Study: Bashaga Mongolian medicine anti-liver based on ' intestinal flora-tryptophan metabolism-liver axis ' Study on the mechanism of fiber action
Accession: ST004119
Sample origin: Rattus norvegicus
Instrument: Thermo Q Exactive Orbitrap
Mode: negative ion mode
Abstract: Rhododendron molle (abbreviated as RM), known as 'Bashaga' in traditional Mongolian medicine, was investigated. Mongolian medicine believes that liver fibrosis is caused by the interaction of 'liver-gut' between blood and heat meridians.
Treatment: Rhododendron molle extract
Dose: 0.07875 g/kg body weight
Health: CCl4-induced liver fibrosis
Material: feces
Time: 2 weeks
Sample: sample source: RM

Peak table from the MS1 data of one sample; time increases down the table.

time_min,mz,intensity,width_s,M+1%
7.49,582.1945,1.5e5,13,-
7.49,487.3067,1.4e5,17,-
7.49,608.2828,1.1e5,11,-
7.49,212.8840,1.1e5,33,-
7.49,439.2850,1.0e5,9,-
7.49,204.9563,1.0e5,44,-
7.49,239.1286,9.9e4,30,-
7.49,441.3011,9.8e4,11,-
7.49,180.9181,9.7e4,41,-
7.49,188.8938,9.5e4,39,-
7.49,464.3465,8.3e4,9,-
7.49,356.0470,6.7e4,13,-
7.49,527.3038,6.5e4,22,-
7.49,556.3487,6.1e4,20,-
7.49,567.3899,5.9e4,28,-
7.49,491.3014,4.6e4,26,-
7.49,596.1760,3.4e4,11,-
7.52,337.2384,1.3e5,9,-
7.52,433.2960,1.2e5,11,-
7.52,209.0449,9.2e4,102,-
7.52,628.1830,8.9e4,9,-
7.52,519.3326,6.4e4,19,-
7.52,211.9460,5.1e4,46,-
7.52,203.8442,4.8e4,33,-
7.56,379.2854,4.4e5,9,-
7.56,363.2212,4.3e5,26,-
7.56,208.9358,1.3e5,65,-
7.56,373.2052,1.3e5,11,-
7.56,158.9775,1.2e5,63,-
7.56,448.3149,1.1e5,24,-
7.56,457.2965,1.1e5,9,-
7.56,525.3206,9.8e4,17,-
7.56,511.3276,6.4e4,17,-
7.56,307.8560,6.3e4,15,-
7.56,543.2587,5.6e4,13,-
7.56,262.7688,4.3e4,17,-
7.56,599.3791,4.0e4,17,-
7.59,195.9053,3.8e5,41,-
7.59,209.9484,2.8e5,57,-
7.59,461.2896,7.6e4,11,-
7.59,625.4674,6.7e4,28,40
7.59,351.2536,5.6e4,9,-
7.59,164.9263,5.6e4,48,-
7.59,149.9120,5.2e4,41,-
7.59,543.3332,4.2e4,9,-
7.59,555.3535,4.0e4,13,-
7.59,200.8497,3.4e4,13,-
7.59,234.1576,3.3e4,17,-
7.63,503.3384,2.0e5,11,29
7.63,225.9261,1.9e5,61,-
7.63,102.9474,1.8e5,113,-
7.63,341.2696,9.0e4,20,-
7.63,103.9189,8.0e4,65,-
7.63,224.8706,8.0e4,39,-
7.63,653.3724,5.4e4,13,-
7.63,104.9266,4.8e4,26,-
7.63,405.2645,4.5e4,11,-
7.63,497.3481,4.4e4,44,-
7.67,396.0926,5.5e5,9,18
7.67,699.3801,3.5e5,9,32
7.67,371.1526,3.1e5,9,-
7.67,124.8900,2.6e5,65,-
7.67,277.1444,2.2e5,9,-
7.67,224.9083,2.1e5,65,-
7.67,146.9604,1.9e5,65,-
7.67,434.0661,1.4e5,9,-
7.67,291.1603,1.3e5,9,-
7.67,390.1269,9.1e4,9,-
7.67,361.2385,7.8e4,20,-
7.67,449.2914,7.7e4,17,-
7.67,471.3476,6.6e4,9,-
7.67,242.9433,6.6e4,67,-
7.67,647.3619,6.1e4,9,-
7.67,423.1118,6.1e4,13,-
7.67,716.3710,5.5e4,15,-
7.67,431.2802,4.9e4,13,-
7.67,525.2888,4.8e4,20,-
7.67,637.4315,4.6e4,37,-
7.67,190.0138,4.5e4,24,-
7.67,778.5281,4.0e4,26,-
7.67,341.1955,3.0e4,46,-
7.70,537.3253,4.4e5,11,29
7.70,537.2558,4.2e5,9,-
7.70,477.3585,4.0e5,11,30
7.70,491.3381,2.8e5,13,31
7.70,502.2942,2.0e5,11,44
7.70,354.1504,1.7e5,9,-
7.70,432.0693,1.3e5,9,-
7.70,582.2362,1.3e5,9,-
7.70,339.2149,1.3e5,9,-
7.70,255.2322,1.3e5,9,-
7.70,347.2227,1.3e5,9,-
7.70,163.9278,1.1e5,72,-
7.70,519.2427,1.0e5,9,-
7.70,445.3326,9.8e4,22,-
7.70,406.1214,9.0e4,13,-
7.70,123.9007,8.5e4,50,-
7.70,443.3168,8.4e4,24,-
7.70,136.9086,6.7e4,113,-
7.70,120.8975,5.3e4,28,-
